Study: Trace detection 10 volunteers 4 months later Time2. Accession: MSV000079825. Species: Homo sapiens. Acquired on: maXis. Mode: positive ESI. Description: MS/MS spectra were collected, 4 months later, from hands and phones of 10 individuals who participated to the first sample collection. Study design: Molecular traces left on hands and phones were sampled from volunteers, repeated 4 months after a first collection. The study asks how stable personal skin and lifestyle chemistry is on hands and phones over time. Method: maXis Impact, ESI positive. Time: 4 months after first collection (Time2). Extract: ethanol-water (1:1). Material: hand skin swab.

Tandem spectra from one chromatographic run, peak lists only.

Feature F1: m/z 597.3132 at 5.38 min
(209.1203,40)
(219.1368,30)
(224.0919,32)
(245.1384,37)
(253.0928,29)
(255.2059,33)
(277.2177,30)
(282.1470,29)
(311.1276,87)
(312.1251,43)
(321.1344,30)
(347.2341,29)
(411.2688,37)
(435.2805,29)
(449.7195,28)
(456.2427,39)
(577.3228,29)
(594.3118,47)
(594.3434,55)
(594.8169,38)
(595.3183,100)
(595.3273,67)

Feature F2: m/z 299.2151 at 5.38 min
(121.1195,34)
(125.0964,37)
(131.0832,70)
(133.1030,34)
(162.9251,32)
(174.1396,38)
(201.0475,44)
(211.9359,46)
(221.7474,46)
(225.0911,41)
(227.0601,49)
(235.0953,41)
(245.1899,35)
(255.2028,50)
(258.2513,37)
(275.0746,41)
(277.1283,32)
(277.1581,50)
(281.2100,100)
(282.2841,34)
(288.1358,46)
(290.1358,35)

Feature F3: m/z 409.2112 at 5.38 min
(97.0731,20)
(109.1037,21)
(135.1180,21)
(137.0980,18)
(153.0722,23)
(153.0968,23)
(156.0786,19)
(198.0016,21)
(209.0898,17)
(217.1276,27)
(217.2508,21)
(233.1980,21)
(283.1040,19)
(300.1881,21)
(309.2066,22)
(323.2671,20)
(341.1381,18)
(359.1201,20)
(407.1600,22)
(407.2201,33)
(407.2458,52)
(409.2166,100)

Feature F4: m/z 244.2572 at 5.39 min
(99.0796,25)
(109.0974,25)
(125.1098,24)
(133.9700,18)
(142.0164,32)
(149.0994,18)
(149.1310,18)
(153.0894,21)
(154.0884,18)
(182.0031,28)
(197.2015,27)
(203.0179,22)
(203.0690,19)
(203.1401,100)
(204.1453,82)
(207.1678,31)
(207.9133,25)
(209.1894,23)
(212.8844,25)
(222.1536,20)
(223.1157,31)
(231.0572,16)

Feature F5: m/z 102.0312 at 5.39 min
(78.9751,7)
(79.0169,100)
(81.0383,10)
(82.0213,12)
(88.0231,89)
(91.0287,19)
(94.8816,11)
(96.9066,14)
(97.0256,9)
(100.0315,14)

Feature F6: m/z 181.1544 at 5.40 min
(95.0853,48)
(97.9911,36)
(111.0719,70)
(111.1002,58)
(112.0799,69)
(121.0976,43)
(125.0940,45)
(135.1208,100)
(137.1330,52)
(139.1071,52)
(148.0442,35)
(159.0089,56)
(163.1494,54)
(166.8892,72)
(169.0999,9)
(179.0803,83)

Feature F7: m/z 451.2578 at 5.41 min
(109.0601,37)
(117.9600,43)
(171.1012,39)
(175.1128,43)
(185.9959,46)
(192.1063,42)
(231.1209,42)
(242.7925,42)
(263.1645,100)
(291.1912,38)
(295.1783,48)
(297.1855,36)
(351.1914,38)
(367.6641,42)
(372.0083,43)
(433.2650,37)
(434.0068,41)
(448.3239,38)
(448.7284,38)
(448.7621,37)
(449.2584,99)
(449.2704,87)

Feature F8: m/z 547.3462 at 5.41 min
(109.1058,23)
(127.0743,27)
(136.1117,23)
(159.0766,25)
(159.1118,23)
(207.9973,24)
(223.0534,30)
(293.0962,22)
(307.1454,25)
(333.1536,27)
(341.1860,23)
(345.2567,25)
(356.1282,26)
(359.2750,24)
(361.2960,22)
(379.1863,22)
(385.2289,22)
(443.2686,23)
(487.3097,28)
(532.3281,23)
(544.2986,24)
(545.3403,100)

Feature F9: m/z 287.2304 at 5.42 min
(89.0589,52)
(97.0594,54)
(109.0996,99)
(121.1070,79)
(124.1159,56)
(135.1174,100)
(147.1108,52)
(151.1135,99)
(161.1301,96)
(171.1193,76)
(175.1476,86)
(176.0806,52)
(183.1136,52)
(199.1515,63)
(202.1737,61)
(229.2004,56)
(239.1806,54)
(240.1841,52)
(243.1336,54)
(243.1729,54)
(257.2304,81)
(269.2249,57)

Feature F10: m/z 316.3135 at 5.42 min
(88.0753,58)
(97.1006,62)
(106.0857,100)
(107.0923,67)
(110.1017,76)
(117.0366,69)
(125.1365,63)
(149.0532,60)
(155.1062,72)
(175.0732,66)
(183.0328,64)
(210.1433,59)
(220.0996,61)
(272.2858,95)
(273.1371,62)
(274.1609,55)
(276.1318,64)
(296.1466,76)
(297.1819,66)
(299.2509,100)
(299.2888,67)
(314.2701,68)

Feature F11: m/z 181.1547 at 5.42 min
(97.0692,17)
(107.0843,16)
(109.1016,15)
(110.0975,17)
(111.0749,13)
(120.9749,14)
(121.0983,13)
(123.1164,16)
(125.0942,26)
(137.1306,19)
(139.1094,17)
(140.9464,14)
(141.9595,16)
(148.0756,5)
(163.1469,18)
(165.9237,6)
(181.1585,100)

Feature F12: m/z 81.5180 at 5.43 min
(79.0195,100)
(79.5189,40)

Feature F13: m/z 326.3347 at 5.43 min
(91.0552,63)
(139.1094,57)
(141.1284,61)
(142.9356,100)
(143.9918,58)
(147.1205,68)
(175.0916,54)
(235.1960,77)
(258.0754,59)
(266.1852,55)
(268.2581,76)
(277.1945,54)
(284.2570,65)
(288.1661,79)
(299.1201,57)
(303.6705,62)
(306.1275,64)
(310.1241,57)
(312.0935,56)
(312.8499,86)
(318.7030,68)
(324.2211,54)

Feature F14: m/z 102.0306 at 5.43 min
(75.0110,18)
(79.0171,56)
(82.0195,22)
(88.0219,100)
(90.9546,6)
(91.0275,23)
(92.0837,9)
(97.0264,40)

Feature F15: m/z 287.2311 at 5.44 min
(93.0698,34)
(109.1013,27)
(121.1055,32)
(123.1194,51)
(133.1021,26)
(135.1174,91)
(148.1191,27)
(159.1109,25)
(161.1288,60)
(162.8362,30)
(173.1378,48)
(179.1427,40)
(184.1168,26)
(185.1499,25)
(191.1557,52)
(199.1438,27)
(204.0315,27)
(216.1842,26)
(227.1791,41)
(228.2161,26)
(259.2423,36)
(269.2265,100)

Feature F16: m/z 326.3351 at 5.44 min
(99.0419,57)
(112.9898,59)
(123.1144,64)
(125.0986,64)
(135.1196,66)
(142.9357,100)
(171.0932,90)
(202.1284,67)
(205.1959,64)
(227.0990,69)
(227.1800,58)
(239.0544,62)
(254.0562,58)
(267.1569,60)
(268.1048,86)
(268.2678,60)
(274.1543,77)
(285.2800,75)
(291.1978,64)
(303.2920,59)
(316.1109,69)
(324.1873,59)

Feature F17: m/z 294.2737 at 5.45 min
(91.0533,58)
(101.0585,60)
(117.9923,53)
(135.1137,47)
(151.0718,51)
(157.0797,56)
(157.1745,48)
(161.1365,64)
(165.1708,48)
(178.0801,64)
(181.0162,80)
(181.1609,50)
(189.0975,55)
(195.1358,57)
(207.0641,50)
(224.2080,60)
(244.0716,69)
(244.7655,65)
(245.0520,65)
(265.2486,80)
(272.1544,100)
(277.2158,93)

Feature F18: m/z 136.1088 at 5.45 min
(121.0876,11)
(136.1118,100)

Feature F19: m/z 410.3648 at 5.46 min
(169.1618,12)
(170.1526,12)
(181.1581,17)
(196.0905,11)
(264.2375,15)
(308.3145,12)
(315.3160,13)
(321.3099,25)
(338.3419,26)
(348.3238,23)
(349.3377,14)
(350.3369,33)
(351.3376,14)
(358.3156,13)
(366.1915,11)
(367.1459,18)
(367.3690,15)
(376.3221,100)
(377.3266,29)
(393.3444,34)
(394.3491,18)
(402.1805,12)

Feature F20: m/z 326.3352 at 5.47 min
(85.1012,39)
(99.0775,34)
(107.0881,37)
(155.1078,46)
(175.1468,37)
(181.1233,57)
(191.0345,36)
(196.1658,43)
(211.1339,57)
(215.0298,35)
(226.2197,66)
(235.2080,100)
(255.2343,36)
(280.2511,35)
(281.2048,35)
(282.0766,35)
(297.0925,42)
(305.1565,39)
(307.2583,42)
(308.1957,47)
(308.6641,39)
(311.0955,35)

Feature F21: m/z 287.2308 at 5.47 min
(90.9754,67)
(109.1015,57)
(110.1079,60)
(135.0826,56)
(136.1203,72)
(145.0996,83)
(149.1308,64)
(151.1208,64)
(169.9652,62)
(173.1286,69)
(179.1067,72)
(191.1418,60)
(205.1502,56)
(209.0425,67)
(213.1689,65)
(223.2077,67)
(230.1624,69)
(239.0943,68)
(240.1779,65)
(243.0248,58)
(269.2255,100)
(275.1140,89)

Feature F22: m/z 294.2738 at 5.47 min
(93.0659,16)
(99.0795,15)
(110.9721,14)
(125.0963,13)
(126.0911,13)
(147.1204,16)
(158.9585,13)
(161.1566,16)
(170.1521,15)
(193.1596,21)
(203.1709,14)
(206.1977,16)
(219.2057,13)
(227.1319,16)
(231.1175,18)
(244.0746,19)
(247.2439,12)
(272.1641,16)
(273.1401,18)
(283.1540,16)
(291.1433,13)
(294.2762,100)

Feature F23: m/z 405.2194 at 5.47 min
(87.0437,10)
(109.0973,12)
(117.0688,12)
(155.0607,13)
(165.0915,11)
(181.0215,10)
(219.9873,11)
(249.1451,14)
(265.1377,12)
(301.1714,13)
(307.0647,12)
(353.1705,10)
(360.3429,11)
(362.1586,11)
(363.1692,10)
(386.3190,11)
(387.1722,12)
(387.2075,12)
(389.1838,12)
(397.2386,11)
(403.2416,27)
(405.2232,100)

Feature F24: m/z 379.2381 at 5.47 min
(85.0609,68)
(97.0652,61)
(107.0861,61)
(136.9254,68)
(143.1046,61)
(156.1307,65)
(191.0648,60)
(219.1055,74)
(219.1763,63)
(247.0812,74)
(249.0812,74)
(263.1936,61)
(275.2493,68)
(311.1302,59)
(313.1384,74)
(341.2076,61)
(350.6951,61)
(359.2028,62)
(361.1556,78)
(361.2691,60)
(373.6718,61)
(377.2301,100)

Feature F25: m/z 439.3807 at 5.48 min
(127.1145,34)
(136.9185,31)
(172.9386,29)
(191.0345,30)
(210.1258,32)
(211.1917,34)
(231.1538,32)
(235.1775,29)
(251.2374,35)
(265.0729,33)
(269.0898,29)
(279.3323,37)
(298.1500,31)
(320.2359,34)
(320.2921,100)
(333.1713,33)
(393.2147,30)
(400.1754,34)
(404.2946,29)
(411.0819,33)
(437.1999,53)
(437.2416,55)

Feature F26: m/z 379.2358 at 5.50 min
(93.0710,56)
(105.0385,51)
(106.0383,54)
(136.9255,61)
(149.0604,88)
(165.1018,52)
(194.1612,52)
(201.0546,52)
(209.0886,45)
(250.1536,46)
(253.1276,59)
(273.1107,52)
(295.1200,50)
(336.6936,52)
(337.1041,100)
(338.1020,84)
(339.2402,49)
(340.3151,49)
(349.6525,52)
(360.1504,52)
(361.2239,63)
(377.2319,85)

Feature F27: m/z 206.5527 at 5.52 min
(78.0879,22)
(81.0652,23)
(105.0345,100)
(106.0507,29)
(109.1016,22)
(111.0813,39)
(125.9851,27)
(143.9978,27)
(154.0909,30)
(156.1333,21)
(160.9890,71)
(169.1025,26)
(178.9986,50)
(184.1845,33)
(186.0366,25)
(186.0936,32)
(195.0519,85)
(196.0434,36)
(196.1159,28)
(197.9989,23)
(202.2559,25)
(204.0557,57)

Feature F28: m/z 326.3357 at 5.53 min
(106.0323,58)
(113.0978,56)
(137.1143,57)
(142.9343,100)
(149.0508,63)
(150.0609,71)
(153.0870,90)
(159.0967,60)
(201.1507,75)
(212.0722,90)
(222.1032,76)
(225.0822,68)
(226.2482,70)
(227.0542,64)
(253.0708,60)
(256.1034,65)
(256.1417,74)
(268.2745,69)
(283.1443,77)
(304.1842,63)
(307.1453,58)
(308.1682,68)

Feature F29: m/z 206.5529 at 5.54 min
(105.0324,100)
(117.0000,8)
(125.9852,66)
(139.1305,17)
(160.9901,28)
(178.9950,32)
(183.0113,24)
(184.1844,33)
(187.1131,34)
(194.0643,38)
(195.0509,44)
(205.0107,9)

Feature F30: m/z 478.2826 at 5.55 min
(99.0776,13)
(107.0821,13)
(177.1108,16)
(185.1250,15)
(221.1432,15)
(223.1514,14)
(267.1933,14)
(319.1722,14)
(322.1445,14)
(324.2949,14)
(337.1870,15)
(337.2724,100)
(338.2768,51)
(344.1628,19)
(345.2084,15)
(351.2099,15)
(351.6801,13)
(428.1843,15)
(475.3235,47)
(476.2935,25)
(476.3007,25)
(476.3311,45)

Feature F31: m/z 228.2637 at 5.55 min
(81.0670,74)
(90.9774,64)
(99.0459,65)
(105.0290,69)
(108.0895,61)
(109.0621,57)
(111.1169,40)
(125.9862,73)
(145.9544,44)
(163.9327,68)
(164.9952,94)
(166.9997,58)
(184.1871,60)
(186.9580,64)
(187.0941,97)
(195.0803,75)
(201.0970,78)
(204.9765,48)
(209.1175,100)
(209.8261,31)
(211.1254,42)

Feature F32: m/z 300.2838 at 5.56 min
(99.0796,11)
(102.0522,11)
(104.0703,100)
(105.0732,10)
(159.1140,9)
(165.0763,11)
(173.0513,9)
(184.0737,10)
(211.1398,10)
(215.1350,10)
(217.2067,10)
(225.1060,10)
(226.0775,12)
(227.0571,10)
(236.9758,10)
(240.0983,11)
(253.1895,10)
(258.0083,11)
(279.9283,12)
(282.2797,45)
(283.2812,20)
(284.2034,11)

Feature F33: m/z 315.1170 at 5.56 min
(93.0737,3)
(105.0329,18)
(106.0846,6)
(149.0596,100)
(150.0661,9)
(156.1059,3)
(179.1388,4)
(181.1529,4)
(189.1085,4)
(199.1094,4)
(202.1624,3)
(207.1163,3)
(223.1187,4)
(240.0957,4)
(265.1573,3)
(271.0262,4)
(277.2044,3)
(296.2151,3)
(297.1613,5)
(297.2068,5)
(298.3152,3)
(299.2234,3)

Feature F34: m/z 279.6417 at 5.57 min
(104.1064,58)
(118.9194,34)
(123.1231,34)
(133.0984,38)
(154.9394,35)
(158.0340,43)
(162.9480,30)
(163.1132,29)
(164.9433,31)
(166.0699,28)
(172.9649,38)
(181.9584,42)
(184.0713,77)
(193.1006,32)
(208.0625,29)
(220.1853,27)
(240.1006,100)
(241.1423,41)
(244.0273,36)
(250.1127,37)
(263.2067,32)
(272.1610,37)

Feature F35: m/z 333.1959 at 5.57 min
(85.1031,69)
(135.1104,48)
(147.0674,53)
(149.0560,100)
(179.0216,59)
(189.1523,49)
(209.0167,49)
(217.1451,60)
(248.0773,59)
(257.0884,50)
(269.2271,49)
(273.6965,57)
(275.1307,49)
(283.0537,78)
(286.1527,63)
(287.1670,50)
(293.0620,49)
(293.1710,63)
(295.2773,69)
(301.1579,69)
(304.1494,74)
(331.1765,62)

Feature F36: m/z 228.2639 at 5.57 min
(105.0357,100)
(131.0011,49)
(136.9861,76)
(159.0941,45)
(161.0532,60)
(165.0916,45)
(176.9796,36)
(187.9798,49)
(188.1026,69)
(191.0182,69)
(201.0152,43)

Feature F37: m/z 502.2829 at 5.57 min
(91.0509,33)
(109.1099,32)
(113.0618,32)
(120.9662,30)
(143.1095,31)
(197.1064,31)
(203.0264,33)
(203.1739,32)
(207.1420,32)
(207.2079,30)
(225.1388,39)
(234.0650,37)
(290.6853,32)
(339.1486,45)
(345.2017,33)
(361.2737,100)
(435.2389,37)
(447.2832,50)
(465.2093,31)
(500.2750,69)
(500.3023,50)
(500.7677,33)

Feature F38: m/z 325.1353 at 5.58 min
(116.0054,32)
(139.0390,47)
(142.9380,100)
(143.0858,33)
(143.9393,37)
(165.1275,31)
(203.0010,35)
(204.1169,53)
(204.9994,33)
(211.0647,48)
(220.0909,39)
(223.1485,38)
(224.1992,37)
(268.2647,38)
(279.2296,35)
(283.8546,32)
(284.8749,43)
(285.2778,39)
(301.7143,35)
(315.1388,46)
(323.1912,34)
(323.2815,35)

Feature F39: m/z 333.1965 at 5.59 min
(95.0833,64)
(127.1124,61)
(135.1128,67)
(137.1003,60)
(143.1072,68)
(149.0605,100)
(150.0536,45)
(163.0827,58)
(173.1142,47)
(187.1486,51)
(193.0951,59)
(197.1317,51)
(219.1235,57)
(226.1075,60)
(227.0555,62)
(259.0869,65)
(259.1477,66)
(278.2029,45)
(285.1262,46)
(298.1572,70)
(299.2235,46)
(331.2059,59)

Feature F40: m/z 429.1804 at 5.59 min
(79.0511,32)
(95.0872,31)
(98.9747,35)
(155.1104,33)
(173.1352,34)
(184.0764,33)
(193.0896,30)
(203.1428,37)
(231.1148,33)
(269.2305,37)
(323.1527,32)
(341.1296,40)
(349.2263,35)
(349.2878,69)
(350.2922,46)
(380.3149,38)
(383.1613,31)
(387.1374,33)
(405.1319,32)
(409.2301,74)
(427.2517,100)
(427.3035,49)

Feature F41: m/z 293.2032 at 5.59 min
(104.1085,93)
(123.1165,68)
(151.1135,69)
(151.1478,97)
(162.9633,77)
(171.1038,58)
(179.1015,61)
(183.0976,56)
(199.0645,58)
(219.1706,66)
(230.1114,55)
(231.1662,100)
(234.0590,68)
(236.0882,56)
(240.1004,54)
(247.1065,62)
(252.1629,61)
(263.2327,85)
(273.1767,80)
(277.2176,72)
(289.1537,72)
(291.1470,62)

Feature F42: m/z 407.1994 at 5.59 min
(90.0532,11)
(114.0905,10)
(122.0189,11)
(154.9295,11)
(189.0046,9)
(207.1765,11)
(246.1470,10)
(249.0626,10)
(251.1873,15)
(293.1745,10)
(301.0891,11)
(327.2501,100)
(328.2517,14)
(338.1068,16)
(349.7234,9)
(355.1560,11)
(360.0185,12)
(362.2348,11)
(365.2106,10)
(367.3614,11)
(405.2355,10)
(407.1994,14)

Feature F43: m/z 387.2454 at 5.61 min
(159.1151,46)
(175.1074,11)
(185.1266,15)
(185.1526,17)
(187.1512,17)
(197.1120,12)
(199.1441,15)
(213.1706,19)
(223.1352,13)
(227.1300,30)
(227.1778,12)
(240.1789,12)
(261.1732,12)
(268.1407,14)
(268.9365,13)
(269.1769,14)
(269.2254,100)
(270.2298,39)
(305.2650,12)
(367.1470,17)
(371.2458,27)
(385.3379,18)

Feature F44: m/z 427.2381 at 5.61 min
(89.0626,29)
(142.9381,46)
(143.1047,33)
(151.1110,29)
(159.1192,28)
(220.0110,32)
(237.1933,36)
(238.9483,30)
(299.2130,27)
(309.1750,28)
(321.2979,39)
(326.1396,28)
(335.1470,33)
(341.1784,30)
(349.2960,97)
(357.1552,30)
(370.6810,31)
(377.1927,29)
(388.1677,28)
(409.2384,83)
(410.2464,43)
(427.2432,100)

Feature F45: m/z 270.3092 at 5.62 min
(98.1033,69)
(99.0816,53)
(103.0753,79)
(123.1186,76)
(147.1108,100)
(154.9369,22)
(155.1078,25)
(158.1886,88)
(171.0672,88)
(183.1271,15)
(201.8512,12)
(217.1949,41)
(228.0658,78)
(230.1203,44)
(233.2040,57)
(250.1378,79)
(254.1038,54)
(254.2830,69)

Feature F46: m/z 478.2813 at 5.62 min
(133.1052,32)
(223.1156,32)
(252.1722,35)
(282.1570,33)
(309.1995,33)
(337.2736,100)
(383.2935,42)
(405.1852,42)
(407.1411,34)
(411.5059,38)
(416.7346,31)
(436.2608,31)
(441.2550,32)
(443.2263,33)
(454.7346,34)
(457.2804,31)
(458.3109,33)
(463.3095,31)
(470.2408,33)
(472.2542,31)
(475.3191,46)
(476.3227,40)

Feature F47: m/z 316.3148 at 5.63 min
(93.0660,16)
(95.0876,19)
(105.0344,25)
(111.0791,16)
(133.1006,17)
(141.1273,18)
(149.0608,100)
(161.1302,20)
(165.1274,16)
(173.1181,17)
(177.1279,19)
(183.1486,16)
(193.1614,16)
(218.1317,16)
(253.1941,16)
(263.2357,21)
(279.2398,23)
(281.2469,16)
(282.2451,16)
(297.2505,40)
(299.2628,64)
(300.2570,23)

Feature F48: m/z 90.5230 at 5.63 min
(79.0157,67)
(79.0546,10)
(88.0232,100)

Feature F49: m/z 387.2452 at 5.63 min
(85.0940,38)
(159.1146,45)
(183.9711,35)
(189.1254,36)
(199.0279,50)
(225.1554,38)
(226.2241,39)
(233.1220,38)
(240.1826,36)
(243.1591,35)
(259.0387,35)
(260.1482,35)
(269.2252,72)
(277.1646,35)
(279.1813,35)
(305.2006,44)
(322.1730,35)
(322.3016,35)
(327.2332,36)
(367.1482,56)
(371.2498,100)
(385.1503,39)

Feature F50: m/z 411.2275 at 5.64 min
(107.0862,56)
(139.1141,47)
(143.0405,48)
(195.1734,48)
(199.1313,53)
(247.0908,48)
(258.1841,48)
(263.2261,72)
(265.1897,52)
(269.2238,47)
(287.1939,48)
(295.1064,48)
(299.0926,48)
(325.2852,48)
(329.1911,48)
(338.3457,100)
(340.3372,48)
(347.1376,52)
(364.0740,52)
(376.3258,50)
(379.7676,54)
(409.2308,59)

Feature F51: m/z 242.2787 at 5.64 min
(85.0609,31)
(103.0693,70)
(116.0053,49)
(133.0983,63)
(146.0266,64)
(147.1181,28)
(168.0919,39)
(177.1200,76)
(180.0937,72)
(183.1002,51)
(197.0981,47)
(201.1083,34)
(201.7834,19)
(203.1417,100)
(207.1306,62)
(207.1735,43)
(221.0514,49)
(223.0444,46)
(224.1693,38)
(225.1627,67)
(233.1372,43)

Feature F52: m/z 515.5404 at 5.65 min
(240.2680,3)
(258.2791,100)
(259.2828,16)

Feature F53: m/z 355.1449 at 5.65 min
(91.0553,43)
(95.0826,39)
(107.0685,43)
(121.1020,38)
(142.9380,87)
(159.0063,43)
(163.0319,40)
(170.2042,39)
(178.0218,44)
(221.1145,40)
(225.1001,40)
(245.2111,52)
(258.2802,100)
(263.1971,45)
(291.1980,42)
(299.1202,56)
(309.2977,44)
(313.1857,66)
(331.1898,40)
(344.1702,44)
(349.2881,40)
(353.1933,40)

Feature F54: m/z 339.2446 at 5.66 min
(119.0823,12)
(123.1099,13)
(136.0537,12)
(189.1222,14)
(211.1312,15)
(228.1772,16)
(245.0660,20)
(251.0233,11)
(255.0947,18)
(266.1208,15)
(266.1533,15)
(277.1747,15)
(283.0876,13)
(322.1374,11)
(323.2529,13)
(328.6642,13)
(329.1443,14)
(337.1041,100)
(337.1702,15)
(337.2089,15)
(337.2198,24)
(339.2470,80)

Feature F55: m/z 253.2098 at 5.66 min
(99.0757,36)
(105.0671,35)
(107.0883,51)
(109.1016,39)
(125.0939,41)
(141.0882,43)
(150.1072,38)
(151.1502,42)
(153.1239,40)
(161.1341,40)
(167.1515,40)
(169.1620,34)
(184.1358,38)
(191.1806,44)
(193.1560,42)
(193.1947,44)
(197.0786,33)
(209.1607,42)
(217.1921,37)
(235.2068,44)
(243.1337,50)
(253.2126,100)

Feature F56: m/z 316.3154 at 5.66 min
(81.0670,38)
(95.0833,42)
(105.0345,37)
(106.0876,41)
(123.0768,39)
(125.1321,35)
(149.0590,100)
(153.1658,39)
(189.1140,35)
(205.1989,37)
(211.0387,38)
(215.1396,48)
(249.1443,41)
(253.1911,37)
(253.2607,39)
(258.2799,80)
(263.2370,59)
(264.2397,41)
(266.2767,35)
(279.2252,45)
(297.1477,35)
(299.2532,86)

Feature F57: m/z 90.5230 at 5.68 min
(76.5147,53)
(79.0172,73)
(79.4977,39)
(88.0220,78)
(90.5242,100)

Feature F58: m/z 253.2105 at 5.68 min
(83.0837,47)
(109.0995,34)
(137.0909,41)
(137.1293,64)
(141.1284,38)
(141.1520,48)
(154.1303,47)
(155.0831,44)
(155.1054,35)
(162.1385,42)
(171.1610,56)
(178.1333,45)
(193.1922,60)
(195.1053,37)
(196.0990,39)
(218.1023,54)
(219.0880,47)
(225.1090,34)
(228.9022,34)
(230.9422,50)
(233.2101,42)
(235.2103,100)

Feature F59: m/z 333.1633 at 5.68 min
(97.1006,23)
(107.0841,19)
(119.0844,23)
(143.0000,21)
(149.0605,23)
(154.1254,23)
(172.1075,25)
(189.0127,21)
(189.1276,23)
(210.0971,19)
(249.1222,20)
(253.2128,100)
(253.2701,23)
(255.2409,21)
(258.2692,20)
(285.2948,22)
(290.1765,20)
(303.1644,25)
(313.1527,26)
(313.1844,21)
(315.1740,21)
(329.1622,24)

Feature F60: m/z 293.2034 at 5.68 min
(93.0680,15)
(99.0796,13)
(111.1169,14)
(139.1094,10)
(141.1591,10)
(147.1205,12)
(149.0980,10)
(173.1351,10)
(177.1730,12)
(179.1041,14)
(213.0470,10)
(249.0782,15)
(251.0295,11)
(251.1682,11)
(259.0803,10)
(262.8774,9)
(273.7788,12)
(275.2046,13)
(275.2594,9)
(277.2224,15)
(284.1396,11)
(293.2077,100)

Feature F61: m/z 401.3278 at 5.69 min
(123.0789,10)
(154.9279,13)
(191.0374,12)
(209.0484,11)
(213.1487,10)
(228.1410,9)
(254.0626,10)
(263.0485,10)
(279.1296,12)
(282.2776,100)
(283.2822,31)
(309.2765,12)
(323.2277,10)
(333.2043,11)
(337.1194,9)
(340.1793,12)
(355.1471,25)
(373.1552,18)
(379.7056,10)
(385.2286,9)
(385.3029,10)
(399.2167,15)

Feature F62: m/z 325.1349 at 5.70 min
(89.0570,76)
(94.0691,85)
(135.1163,73)
(139.1141,76)
(142.9417,100)
(171.0647,81)
(173.1273,76)
(196.0852,76)
(215.1146,89)
(223.2050,85)
(227.0152,84)
(229.0890,74)
(248.1682,95)
(251.0863,76)
(274.9789,88)
(279.1946,73)
(282.0602,72)
(283.1710,70)
(289.2585,89)
(293.1950,85)
(307.2023,87)
(318.1455,89)

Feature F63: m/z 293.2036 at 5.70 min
(90.9774,38)
(107.0883,25)
(118.0010,37)
(121.0998,55)
(123.0812,32)
(140.1466,27)
(149.0897,28)
(151.1168,100)
(159.1168,28)
(166.0597,32)
(175.1470,32)
(193.1587,24)
(205.0820,31)
(216.9107,35)
(220.1736,23)
(234.0224,27)
(237.8682,27)
(247.1284,27)
(251.2030,31)
(273.1735,28)
(275.1902,21)
(291.2184,34)
